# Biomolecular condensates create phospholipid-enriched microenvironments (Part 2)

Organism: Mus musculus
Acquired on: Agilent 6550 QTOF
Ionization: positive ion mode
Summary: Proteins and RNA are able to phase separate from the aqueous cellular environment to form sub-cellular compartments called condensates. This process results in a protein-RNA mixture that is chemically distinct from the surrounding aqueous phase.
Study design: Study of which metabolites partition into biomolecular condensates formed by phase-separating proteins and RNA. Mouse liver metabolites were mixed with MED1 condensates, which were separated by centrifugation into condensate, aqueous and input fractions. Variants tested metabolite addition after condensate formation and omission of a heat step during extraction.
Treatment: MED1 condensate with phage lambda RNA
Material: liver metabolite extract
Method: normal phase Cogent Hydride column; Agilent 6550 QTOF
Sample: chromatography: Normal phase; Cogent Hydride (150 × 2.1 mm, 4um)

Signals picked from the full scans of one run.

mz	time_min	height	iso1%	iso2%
358.0	23.87	4.9e4	-	-
294.1	23.91	4.7e5	-	-
235.1	23.91	3.1e5	17	-
174.1	23.97	5.4e4	-	-
292.1	24.07	1.0e6	-	-
307.1	24.09	8.9e6	11	2
294.1	24.09	5.3e5	-	-
294.1	24.17	5.8e5	-	-
294.1	24.52	9.7e5	-	-
293.1	25.15	1.1e7	11	2
316.1	25.48	1.4e5	-	-
329.1	25.86	4.3e5	13	-
314.1	25.86	8.1e4	-	-
317.1	25.86	4.3e4	-	-
317.1	25.96	4.5e4	-	-
316.1	26.07	2.2e5	20	-
317.1	26.16	4.3e4	-	-
315.1	26.20	2.1e6	-	-
171.1	26.40	5.2e4	-	-
156.1	26.52	3.8e4	18	-
170.1	26.54	2.3e6	9	1
111.1	26.54	1.2e5	8	8
184.1	26.54	8.0e4	12	-
198.2	26.54	5.0e4	17	-
136.9	26.55	3.9e5	6	17
234.9	26.55	2.3e5	10	22
208.1	26.55	2.3e5	4	9
332.9	26.55	2.1e5	7	29
39.0	26.55	1.5e5	-	-
265.2	26.55	1.0e5	14	-
236.2	26.55	9.5e4	16	23
407.0	26.55	6.9e4	12	23
528.8	26.55	5.8e4	-	-
147.1	26.55	4.2e4	-	-
265.1	26.55	4.1e4	20	-
444.9	26.55	4.0e4	-	-
430.9	26.55	3.8e4	-	-
104.1	26.57	1.7e6	5	-
134.1	26.57	2.1e5	-	-
369.0	26.57	1.4e5	12	15
